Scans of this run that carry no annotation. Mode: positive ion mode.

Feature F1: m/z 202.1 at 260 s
{102.0, 7}, {124.0, 12}, {131.8, 12}, {140.0, 1}, {145.9, 100}, {156.0, 2}, {159.0, 2}, {159.9, 13}, {161.2, 1}, {166.1, 2}, {169.8, 3}, {172.9, 9}, {174.0, 13}, {184.0, 26}, {184.9, 67}, {186.9, 3}, {193.8, 2}

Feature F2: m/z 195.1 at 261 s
{78.9, 25}, {89.0, 10}, {105.0, 26}, {109.9, 3}, {121.0, 3}, {122.9, 6}, {124.1, 1}, {125.0, 3}, {130.9, 7}, {133.0, 6}, {135.0, 9}, {135.9, 2}, {137.8, 100}, {139.0, 2}, {139.9, 1}, {146.8, 4}, {149.0, 34}, {149.8, 5}, {151.0, 3}, {152.1, 1}, {152.9, 3}, {158.9, 3}, {163.0, 5}, {166.9, 50}, {174.7, 1}, {176.9, 66}, {178.1, 13}, {186.1, 2}

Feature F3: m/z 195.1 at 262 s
{66.7, 5}, {70.8, 7}, {79.3, 6}, {80.8, 5}, {88.0, 5}, {90.6, 6}, {92.6, 6}, {95.8, 5}, {97.4, 6}, {105.1, 12}, {110.1, 18}, {117.5, 5}, {121.1, 7}, {136.0, 7}, {138.1, 100}, {161.6, 6}, {172.6, 7}, {195.1, 17}

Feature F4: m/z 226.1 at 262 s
{70.9, 3}, {99.1, 2}, {119.9, 2}, {127.1, 1}, {133.1, 2}, {134.0, 8}, {134.9, 100}, {141.0, 1}, {142.0, 10}, {148.0, 3}, {152.1, 2}, {156.0, 11}, {157.9, 3}, {162.8, 2}, {170.0, 57}, {180.2, 2}, {181.1, 6}, {181.9, 3}, {183.0, 11}, {184.0, 44}, {194.0, 5}, {197.1, 3}, {198.1, 3}, {208.0, 23}, {209.0, 23}, {210.0, 1}, {211.0, 4}

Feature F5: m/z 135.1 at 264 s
{62.9, 16}, {73.1, 45}, {89.0, 100}, {90.0, 5}, {102.9, 20}, {117.0, 24}

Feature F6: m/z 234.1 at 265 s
{98.8, 3}, {108.1, 3}, {118.8, 7}, {120.0, 9}, {125.1, 4}, {135.1, 3}, {146.1, 25}, {147.0, 2}, {148.0, 40}, {159.2, 3}, {159.9, 27}, {164.0, 2}, {173.9, 8}, {175.0, 29}, {176.1, 16}, {177.0, 7}, {178.1, 4}, {185.1, 3}, {187.1, 4}, {188.0, 17}, {192.2, 5}, {193.1, 3}, {199.0, 5}, {202.1, 6}, {203.9, 6}, {206.0, 38}, {216.2, 64}, {217.0, 100}

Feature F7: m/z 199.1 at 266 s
{71.9, 89}, {85.0, 10}, {86.0, 4}, {99.9, 8}, {101.0, 6}, {102.2, 3}, {111.0, 3}, {112.9, 5}, {115.0, 7}, {121.0, 4}, {126.0, 4}, {127.9, 11}, {135.0, 23}, {139.1, 6}, {139.9, 12}, {141.1, 14}, {142.1, 3}, {143.0, 5}, {152.2, 3}, {152.9, 11}, {156.1, 15}, {157.2, 7}, {167.0, 43}, {169.1, 5}, {170.9, 8}, {181.0, 100}, {181.9, 41}, {190.0, 3}

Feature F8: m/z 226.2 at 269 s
{71.0, 3}, {90.9, 1}, {98.9, 2}, {123.0, 2}, {125.9, 2}, {126.9, 3}, {134.0, 11}, {134.9, 100}, {141.8, 5}, {144.0, 2}, {147.9, 3}, {154.9, 2}, {155.9, 5}, {163.0, 3}, {166.1, 2}, {167.1, 2}, {170.0, 48}, {179.9, 6}, {181.1, 14}, {183.0, 6}, {184.0, 54}, {194.1, 2}, {197.1, 2}, {198.1, 11}, {208.0, 24}, {208.9, 25}, {210.2, 1}, {210.9, 3}

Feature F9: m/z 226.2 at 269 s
{51.4, 3}, {59.8, 3}, {62.8, 2}, {65.5, 2}, {68.2, 2}, {73.3, 2}, {74.0, 2}, {75.9, 3}, {78.7, 3}, {103.3, 3}, {107.6, 3}, {128.3, 3}, {134.1, 6}, {135.1, 100}, {142.1, 7}, {157.9, 3}, {160.5, 3}, {161.0, 3}, {163.0, 3}, {169.3, 3}, {170.1, 11}, {180.7, 3}, {184.1, 4}, {204.5, 3}, {226.1, 71}

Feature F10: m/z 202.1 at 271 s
{72.0, 1}, {96.0, 2}, {102.0, 9}, {118.1, 2}, {124.0, 11}, {130.0, 1}, {132.0, 8}, {138.0, 2}, {142.0, 2}, {145.9, 98}, {156.2, 1}, {159.9, 2}, {161.0, 2}, {165.8, 2}, {167.0, 2}, {172.9, 6}, {173.9, 14}, {183.9, 21}, {185.0, 100}

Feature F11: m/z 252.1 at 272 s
{128.9, 44}, {130.9, 16}, {138.0, 15}, {145.1, 9}, {156.9, 6}, {159.9, 38}, {163.0, 46}, {164.9, 25}, {166.1, 7}, {167.1, 18}, {176.0, 8}, {177.0, 6}, {182.1, 7}, {192.1, 9}, {192.8, 6}, {194.0, 9}, {196.2, 6}, {201.9, 7}, {206.0, 12}, {207.0, 58}, {209.0, 22}, {217.1, 9}, {220.1, 50}, {224.1, 17}, {234.1, 76}, {234.9, 100}, {237.2, 21}, {243.2, 11}

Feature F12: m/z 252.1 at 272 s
{58.1, 19}, {61.1, 6}, {65.7, 6}, {70.0, 6}, {71.9, 6}, {74.2, 6}, {74.9, 6}, {75.8, 6}, {78.0, 6}, {78.8, 6}, {79.0, 6}, {82.5, 6}, {107.0, 100}, {108.1, 48}, {109.1, 21}, {122.1, 7}, {126.9, 7}, {133.1, 57}, {134.1, 64}, {135.1, 44}, {136.1, 18}, {147.1, 15}, {148.1, 15}, {161.0, 6}, {161.1, 14}, {162.1, 17}, {163.1, 15}, {207.2, 36}

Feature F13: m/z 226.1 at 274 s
{71.0, 6}, {98.0, 2}, {133.9, 8}, {134.9, 30}, {138.1, 2}, {142.0, 14}, {144.0, 2}, {148.0, 4}, {156.1, 15}, {159.0, 2}, {164.1, 2}, {170.0, 100}, {179.0, 4}, {180.0, 8}, {181.1, 25}, {183.1, 12}, {184.0, 61}, {191.2, 2}, {193.8, 5}, {197.1, 3}, {198.0, 23}, {208.1, 14}, {209.0, 22}, {209.9, 2}, {210.5, 2}, {211.0, 19}, {216.7, 8}, {217.2, 2}

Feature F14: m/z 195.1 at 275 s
{57.8, 5}, {58.4, 6}, {61.8, 6}, {63.6, 6}, {64.7, 7}, {65.8, 7}, {66.0, 6}, {72.0, 5}, {73.5, 6}, {74.1, 6}, {76.0, 6}, {83.9, 7}, {96.6, 5}, {102.2, 8}, {110.1, 13}, {116.4, 6}, {126.5, 9}, {131.6, 6}, {134.8, 7}, {138.1, 100}, {147.2, 6}, {148.0, 6}, {158.3, 6}, {174.2, 6}, {195.1, 10}

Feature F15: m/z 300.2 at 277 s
{185.0, 10}, {210.9, 4}, {240.0, 32}, {249.0, 5}, {250.0, 21}, {265.0, 13}, {267.9, 24}, {282.0, 100}, {283.0, 5}

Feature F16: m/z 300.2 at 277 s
{54.0, 2}, {58.9, 2}, {60.1, 2}, {68.4, 2}, {76.6, 2}, {89.7, 3}, {99.5, 2}, {108.4, 2}, {109.3, 2}, {115.9, 2}, {124.1, 3}, {125.1, 44}, {126.1, 3}, {130.1, 3}, {138.4, 2}, {180.1, 23}, {185.1, 100}, {202.8, 2}, {204.1, 9}, {205.1, 15}, {211.1, 4}, {214.2, 2}, {222.1, 7}, {240.1, 62}, {249.9, 2}, {265.1, 8}, {265.6, 2}, {283.2, 2}

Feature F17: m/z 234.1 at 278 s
{78.8, 3}, {90.9, 3}, {119.1, 5}, {120.0, 11}, {135.0, 3}, {146.0, 21}, {146.9, 3}, {147.9, 51}, {149.0, 3}, {159.1, 5}, {159.9, 21}, {162.3, 5}, {171.2, 2}, {175.0, 33}, {176.0, 23}, {176.9, 4}, {178.1, 6}, {188.0, 24}, {189.0, 4}, {190.9, 3}, {192.2, 6}, {198.8, 4}, {202.0, 9}, {204.0, 3}, {206.1, 43}, {216.0, 34}, {216.9, 100}, {225.3, 5}

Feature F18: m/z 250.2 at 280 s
{88.0, 5}, {128.9, 59}, {130.9, 18}, {160.9, 100}, {164.0, 1}, {165.1, 2}, {178.1, 3}, {179.0, 13}, {190.0, 1}, {193.1, 1}, {215.0, 1}, {218.1, 7}, {232.0, 5}, {232.9, 6}

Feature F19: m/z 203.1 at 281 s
{75.0, 4}, {79.0, 2}, {87.1, 5}, {88.9, 4}, {103.9, 2}, {106.7, 1}, {118.2, 4}, {124.9, 7}, {128.9, 4}, {129.9, 1}, {132.9, 17}, {134.0, 4}, {141.1, 2}, {142.0, 8}, {143.0, 1}, {145.9, 7}, {146.8, 6}, {149.0, 2}, {157.9, 3}, {159.0, 10}, {160.1, 20}, {160.9, 26}, {167.1, 3}, {170.9, 11}, {173.1, 3}, {175.1, 14}, {185.0, 92}, {185.9, 100}

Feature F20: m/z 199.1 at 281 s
{71.9, 100}, {73.9, 5}, {83.8, 4}, {87.0, 5}, {99.0, 2}, {101.0, 3}, {108.9, 3}, {110.7, 2}, {113.0, 4}, {114.9, 5}, {117.1, 5}, {120.9, 6}, {122.8, 6}, {127.9, 26}, {135.0, 26}, {139.8, 14}, {140.9, 16}, {142.0, 6}, {154.1, 5}, {155.9, 7}, {161.6, 10}, {166.0, 2}, {167.0, 36}, {168.8, 3}, {169.8, 9}, {171.0, 7}, {180.9, 93}, {182.1, 19}

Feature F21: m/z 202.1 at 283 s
{61.8, 2}, {72.1, 2}, {84.9, 2}, {102.0, 5}, {104.0, 2}, {123.9, 20}, {131.9, 12}, {137.8, 3}, {145.9, 100}, {151.9, 1}, {159.1, 2}, {166.4, 3}, {167.1, 10}, {169.9, 11}, {174.1, 16}, {184.0, 19}, {184.9, 100}, {186.9, 1}

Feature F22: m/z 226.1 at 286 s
{98.9, 1}, {141.1, 1}, {142.0, 5}, {156.0, 4}, {167.1, 5}, {169.9, 23}, {170.8, 2}, {180.0, 2}, {180.9, 3}, {182.0, 9}, {183.0, 8}, {184.0, 22}, {191.0, 1}, {192.0, 1}, {193.9, 2}, {196.0, 6}, {196.9, 17}, {198.1, 4}, {199.0, 3}, {208.0, 9}, {208.9, 10}, {210.0, 8}, {211.0, 100}, {217.0, 2}

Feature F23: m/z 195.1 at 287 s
{68.9, 1}, {88.9, 7}, {105.0, 2}, {109.8, 4}, {121.9, 1}, {127.0, 2}, {133.0, 6}, {134.0, 4}, {135.0, 2}, {135.8, 2}, {136.9, 1}, {137.9, 100}, {139.0, 2}, {140.1, 2}, {141.1, 1}, {149.0, 7}, {151.0, 2}, {151.9, 2}, {152.9, 3}, {163.0, 8}, {163.9, 2}, {165.0, 4}, {166.0, 3}, {167.0, 10}, {176.9, 69}, {178.0, 32}, {186.6, 3}

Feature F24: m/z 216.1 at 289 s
{103.9, 4}, {126.9, 1}, {129.9, 1}, {132.1, 3}, {152.0, 2}, {155.1, 2}, {156.1, 7}, {160.1, 4}, {170.1, 3}, {170.8, 8}, {173.0, 5}, {173.9, 100}, {181.0, 4}, {184.0, 4}, {185.2, 1}, {186.8, 5}, {188.1, 11}, {198.0, 29}, {199.0, 26}, {201.0, 21}, {206.9, 1}

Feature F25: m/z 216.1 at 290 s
{59.4, 4}, {64.6, 4}, {65.3, 4}, {69.9, 4}, {70.3, 4}, {73.5, 4}, {105.3, 5}, {109.4, 5}, {126.1, 5}, {144.4, 4}, {150.4, 5}, {154.4, 4}, {157.7, 4}, {173.1, 34}, {174.1, 6}, {184.9, 5}, {195.9, 5}, {201.1, 20}, {207.4, 5}, {216.1, 100}

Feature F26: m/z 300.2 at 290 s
{122.9, 3}, {149.0, 3}, {150.0, 2}, {155.2, 1}, {175.0, 2}, {182.9, 2}, {185.1, 9}, {192.9, 1}, {211.0, 40}, {212.9, 3}, {224.1, 1}, {227.1, 3}, {234.1, 5}, {239.2, 1}, {240.0, 30}, {249.1, 4}, {250.0, 17}, {251.0, 2}, {254.1, 6}, {255.2, 1}, {257.2, 1}, {264.1, 3}, {265.1, 11}, {267.9, 27}, {272.0, 5}, {282.0, 100}, {283.1, 33}, {291.0, 2}

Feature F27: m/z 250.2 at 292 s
{88.1, 4}, {129.0, 46}, {131.0, 13}, {144.9, 2}, {147.0, 3}, {156.0, 2}, {160.3, 2}, {161.0, 100}, {163.0, 3}, {164.0, 5}, {165.0, 13}, {174.1, 4}, {175.9, 2}, {179.0, 5}, {189.2, 2}, {192.2, 2}, {193.9, 2}, {198.9, 5}, {204.0, 3}, {205.1, 3}, {206.0, 2}, {207.0, 5}, {218.1, 14}, {221.8, 5}, {226.7, 2}, {232.0, 34}, {233.0, 35}, {241.1, 6}

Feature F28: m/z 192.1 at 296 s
{58.4, 3}, {59.8, 4}, {60.5, 4}, {60.8, 4}, {65.6, 4}, {74.8, 3}, {76.7, 3}, {78.6, 3}, {89.0, 4}, {91.8, 4}, {97.9, 4}, {102.3, 3}, {105.1, 5}, {125.5, 3}, {129.0, 28}, {129.0, 4}, {133.1, 100}, {133.1, 28}, {136.4, 4}, {141.3, 3}, {147.0, 29}, {153.7, 3}, {163.2, 3}, {163.7, 4}, {175.0, 4}, {175.1, 4}, {175.2, 4}, {176.1, 28}

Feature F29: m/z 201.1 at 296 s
{88.0, 2}, {102.0, 6}, {124.0, 18}, {126.1, 1}, {132.0, 7}, {138.1, 2}, {141.0, 1}, {142.1, 5}, {145.9, 100}, {160.0, 10}, {166.0, 4}, {167.1, 4}, {169.1, 3}, {170.0, 19}, {172.0, 1}, {173.1, 2}, {174.1, 25}, {175.0, 1}, {184.0, 13}, {185.0, 81}, {187.0, 2}

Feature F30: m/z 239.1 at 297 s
{72.0, 9}, {81.0, 7}, {94.0, 4}, {98.0, 2}, {135.1, 2}, {145.0, 18}, {154.1, 18}, {155.1, 3}, {156.9, 4}, {164.9, 2}, {166.0, 6}, {167.2, 1}, {168.2, 3}, {170.9, 13}, {173.0, 16}, {179.2, 2}, {182.0, 100}, {183.1, 2}, {193.0, 3}, {193.9, 2}, {195.0, 38}, {195.6, 1}, {196.2, 3}, {197.0, 3}, {206.9, 23}, {211.5, 2}, {221.0, 40}, {222.0, 6}

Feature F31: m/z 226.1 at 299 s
{99.0, 2}, {126.1, 2}, {127.1, 2}, {135.0, 2}, {138.0, 2}, {140.1, 5}, {142.0, 12}, {154.9, 2}, {156.1, 19}, {164.1, 2}, {167.1, 32}, {170.0, 100}, {180.1, 6}, {180.9, 4}, {182.0, 8}, {183.0, 10}, {183.9, 89}, {190.8, 10}, {192.0, 2}, {193.9, 94}, {196.0, 5}, {196.9, 9}, {198.1, 9}, {207.9, 58}, {208.8, 41}, {210.3, 3}, {211.0, 44}, {216.8, 3}

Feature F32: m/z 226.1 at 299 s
{51.6, 4}, {52.1, 4}, {63.8, 4}, {68.0, 4}, {70.2, 4}, {76.4, 4}, {78.8, 4}, {86.9, 4}, {98.2, 4}, {98.7, 4}, {110.5, 4}, {118.0, 4}, {121.3, 4}, {126.5, 4}, {130.4, 4}, {137.6, 4}, {142.1, 10}, {147.1, 4}, {170.1, 14}, {182.1, 5}, {187.3, 4}, {209.1, 4}, {209.7, 4}, {211.1, 27}, {226.1, 100}

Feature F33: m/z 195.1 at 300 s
{50.9, 6}, {55.8, 6}, {65.3, 7}, {67.3, 6}, {70.3, 6}, {78.0, 6}, {88.9, 6}, {93.6, 6}, {100.7, 5}, {102.2, 6}, {104.7, 6}, {110.1, 14}, {122.1, 23}, {135.1, 29}, {136.1, 22}, {138.1, 100}, {141.3, 7}, {150.1, 6}, {157.6, 6}, {178.1, 24}, {192.0, 6}, {195.1, 14}

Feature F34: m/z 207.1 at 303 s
{71.9, 10}, {88.9, 10}, {119.1, 3}, {133.0, 21}, {134.9, 1}, {137.0, 2}, {145.0, 15}, {147.0, 4}, {149.0, 1}, {151.0, 24}, {161.0, 6}, {163.0, 4}, {163.9, 4}, {165.0, 10}, {170.7, 1}, {175.0, 13}, {177.1, 1}, {179.0, 6}, {188.9, 37}, {190.0, 100}, {192.1, 1}, {198.2, 3}

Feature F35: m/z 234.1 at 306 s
{91.1, 1}, {107.8, 1}, {119.1, 3}, {119.9, 2}, {134.1, 1}, {146.0, 9}, {147.0, 7}, {148.0, 17}, {149.0, 2}, {159.0, 2}, {160.0, 13}, {164.1, 1}, {170.0, 2}, {174.0, 2}, {175.0, 12}, {176.1, 4}, {177.1, 3}, {178.2, 1}, {187.9, 6}, {189.0, 2}, {189.9, 1}, {193.1, 1}, {199.0, 3}, {202.0, 4}, {204.5, 3}, {206.0, 15}, {216.0, 17}, {216.9, 100}

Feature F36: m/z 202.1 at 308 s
{83.1, 2}, {94.0, 2}, {95.9, 1}, {102.1, 6}, {103.9, 3}, {109.0, 2}, {114.0, 1}, {123.4, 2}, {124.1, 11}, {131.0, 1}, {131.9, 8}, {145.9, 100}, {156.1, 2}, {156.9, 3}, {157.7, 3}, {160.0, 3}, {166.9, 3}, {170.0, 10}, {172.2, 3}, {174.0, 13}, {184.0, 27}, {184.9, 79}, {186.2, 1}

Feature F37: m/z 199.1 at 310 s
{71.8, 92}, {73.9, 6}, {86.1, 7}, {99.9, 5}, {113.2, 8}, {115.1, 5}, {116.9, 11}, {125.0, 10}, {127.9, 21}, {128.9, 7}, {135.0, 35}, {138.9, 5}, {140.0, 20}, {141.0, 38}, {149.0, 7}, {152.9, 11}, {153.8, 17}, {156.1, 9}, {157.0, 7}, {161.6, 5}, {163.1, 11}, {164.1, 7}, {166.9, 100}, {169.9, 17}, {171.0, 8}, {180.9, 97}, {182.0, 48}, {189.9, 21}

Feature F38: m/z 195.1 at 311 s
{74.9, 2}, {88.9, 10}, {97.0, 3}, {107.1, 4}, {110.1, 2}, {121.0, 4}, {123.0, 3}, {127.0, 4}, {133.1, 11}, {135.0, 4}, {136.0, 9}, {137.9, 100}, {138.9, 14}, {146.9, 1}, {148.0, 1}, {149.0, 1}, {152.1, 5}, {153.0, 4}, {162.9, 12}, {165.0, 1}, {166.0, 2}, {177.0, 48}, {178.0, 27}, {180.1, 4}, {186.6, 3}

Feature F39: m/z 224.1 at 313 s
{70.8, 3}, {99.0, 3}, {126.0, 2}, {138.1, 3}, {141.9, 14}, {155.0, 2}, {156.1, 14}, {157.8, 2}, {166.0, 6}, {167.0, 8}, {168.0, 13}, {169.0, 22}, {169.9, 91}, {179.0, 3}, {179.8, 7}, {180.5, 3}, {181.0, 17}, {182.0, 5}, {183.1, 4}, {183.9, 75}, {191.0, 3}, {194.0, 100}, {196.1, 4}, {196.9, 5}, {198.1, 6}, {207.9, 35}, {209.0, 30}, {211.1, 3}

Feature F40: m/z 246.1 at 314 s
{96.0, 5}, {100.0, 3}, {100.9, 2}, {136.1, 2}, {147.1, 3}, {157.0, 3}, {158.2, 3}, {172.9, 2}, {174.9, 5}, {176.1, 3}, {180.0, 3}, {184.0, 3}, {186.0, 3}, {187.1, 4}, {190.0, 4}, {197.0, 3}, {200.1, 4}, {201.0, 11}, {202.0, 7}, {204.0, 6}, {209.9, 6}, {211.1, 17}, {213.9, 6}, {215.9, 3}, {217.9, 5}, {228.0, 96}, {228.9, 100}, {231.1, 4}

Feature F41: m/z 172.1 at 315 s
{71.8, 4}, {73.0, 3}, {73.8, 3}, {87.9, 3}, {89.0, 14}, {90.0, 8}, {100.0, 4}, {102.0, 2}, {109.0, 2}, {109.9, 1}, {113.9, 2}, {126.0, 10}, {127.2, 2}, {127.9, 11}, {139.9, 12}, {143.8, 5}, {153.9, 18}, {155.0, 100}, {158.1, 1}

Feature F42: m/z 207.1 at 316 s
{71.9, 9}, {88.9, 9}, {101.0, 1}, {125.0, 1}, {129.1, 1}, {132.9, 21}, {137.0, 1}, {145.0, 10}, {146.9, 2}, {147.9, 2}, {149.0, 2}, {150.9, 22}, {161.0, 5}, {162.0, 1}, {162.9, 3}, {164.9, 11}, {171.0, 1}, {175.0, 8}, {179.0, 6}, {188.9, 37}, {190.0, 100}

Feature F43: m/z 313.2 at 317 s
{163.1, 3}, {193.0, 3}, {193.9, 11}, {200.1, 3}, {223.0, 13}, {224.0, 20}, {225.0, 29}, {227.0, 5}, {227.9, 4}, {242.0, 6}, {242.9, 42}, {244.0, 71}, {245.2, 2}, {251.0, 2}, {253.2, 3}, {257.3, 2}, {267.2, 6}, {268.1, 4}, {269.1, 3}, {277.0, 3}, {278.0, 4}, {281.0, 10}, {285.1, 4}, {293.0, 13}, {295.1, 79}, {296.0, 48}, {298.8, 3}, {304.5, 100}

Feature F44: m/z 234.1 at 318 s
{70.9, 2}, {91.0, 2}, {97.0, 5}, {98.9, 2}, {109.9, 2}, {119.0, 4}, {119.9, 2}, {123.9, 49}, {124.9, 100}, {126.1, 2}, {144.9, 7}, {146.1, 6}, {147.0, 44}, {148.0, 22}, {149.1, 1}, {159.9, 11}, {162.1, 2}, {163.9, 3}, {175.0, 10}, {176.1, 6}, {178.0, 2}, {188.0, 10}, {191.1, 3}, {202.0, 5}, {205.2, 4}, {206.1, 17}, {216.0, 22}, {217.0, 21}

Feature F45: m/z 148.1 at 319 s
{72.8, 2}, {74.1, 2}, {76.9, 5}, {103.1, 2}, {105.0, 28}, {106.8, 1}, {108.0, 9}, {115.3, 3}, {116.9, 4}, {118.0, 11}, {119.9, 6}, {121.9, 5}, {122.9, 3}, {128.7, 1}, {131.8, 19}, {133.0, 100}

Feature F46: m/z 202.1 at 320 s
{102.0, 7}, {118.8, 1}, {124.0, 21}, {132.0, 12}, {138.1, 1}, {141.0, 3}, {145.9, 100}, {156.0, 4}, {157.0, 2}, {157.9, 1}, {159.1, 6}, {160.1, 4}, {161.0, 1}, {166.1, 1}, {170.1, 8}, {171.2, 1}, {172.2, 3}, {172.9, 2}, {173.9, 12}, {175.1, 2}, {182.6, 1}, {184.0, 19}, {184.9, 50}, {187.1, 1}, {192.6, 1}

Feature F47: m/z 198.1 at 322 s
{70.9, 2}, {71.9, 23}, {83.9, 3}, {86.9, 7}, {99.9, 3}, {100.9, 2}, {111.9, 7}, {114.1, 8}, {122.9, 4}, {124.0, 2}, {128.1, 4}, {134.9, 5}, {139.0, 26}, {140.0, 3}, {140.9, 10}, {142.0, 2}, {152.0, 2}, {152.9, 3}, {156.0, 8}, {157.1, 2}, {162.9, 5}, {164.0, 3}, {166.0, 17}, {166.9, 22}, {170.1, 5}, {180.0, 3}, {180.9, 100}, {181.9, 16}

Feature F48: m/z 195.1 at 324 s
{89.0, 5}, {96.9, 2}, {107.1, 2}, {121.0, 2}, {122.9, 1}, {124.2, 1}, {126.9, 1}, {133.0, 5}, {134.0, 2}, {134.9, 3}, {135.7, 9}, {137.0, 2}, {137.9, 100}, {148.9, 2}, {150.9, 5}, {163.0, 8}, {165.0, 2}, {167.1, 6}, {176.9, 42}, {178.0, 26}

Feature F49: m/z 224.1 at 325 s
{71.0, 3}, {124.0, 5}, {127.1, 2}, {141.1, 7}, {141.9, 17}, {148.0, 3}, {156.1, 4}, {163.2, 3}, {164.0, 2}, {167.0, 5}, {168.0, 8}, {169.0, 7}, {170.0, 100}, {176.0, 2}, {179.1, 3}, {180.0, 4}, {181.0, 7}, {182.0, 4}, {183.3, 3}, {184.0, 56}, {194.1, 14}, {195.0, 6}, {196.0, 4}, {197.0, 4}, {198.1, 5}, {208.0, 40}, {209.0, 29}, {211.0, 4}

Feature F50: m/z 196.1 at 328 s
{84.1, 6}, {85.9, 3}, {112.0, 2}, {113.2, 2}, {113.9, 12}, {116.0, 3}, {120.0, 1}, {121.0, 2}, {122.1, 1}, {128.0, 3}, {139.1, 2}, {140.0, 36}, {142.0, 7}, {150.2, 10}, {151.1, 3}, {152.1, 5}, {153.1, 1}, {154.1, 3}, {156.1, 11}, {162.9, 29}, {165.9, 15}, {167.0, 3}, {169.0, 6}, {170.0, 11}, {179.8, 73}, {181.0, 100}, {182.9, 2}, {189.0, 2}

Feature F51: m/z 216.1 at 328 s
{95.9, 2}, {104.0, 3}, {107.1, 1}, {132.9, 1}, {143.8, 2}, {146.0, 5}, {152.2, 2}, {155.0, 2}, {156.1, 4}, {159.1, 2}, {160.0, 5}, {161.0, 7}, {170.2, 3}, {171.1, 4}, {173.2, 2}, {173.9, 87}, {174.7, 1}, {181.0, 6}, {184.1, 1}, {185.1, 3}, {186.2, 2}, {187.1, 5}, {188.0, 7}, {189.0, 33}, {198.0, 27}, {198.9, 100}, {201.4, 4}, {207.1, 1}

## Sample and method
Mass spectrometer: LTQ Orbitrap XL
Study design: Non-target screening of polar organic contaminants in Swiss wastewater effluent using high resolution MS/MS.
Preparation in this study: LC-HRMS/MS on LTQ Orbitrap XL, positive electrospray ionization mode.
Sample: method: positive mode, LTQ Orbitrap XL; material: wastewater effluent
Title: Characterising Swiss Wastewater with HR-MS/MS 2014
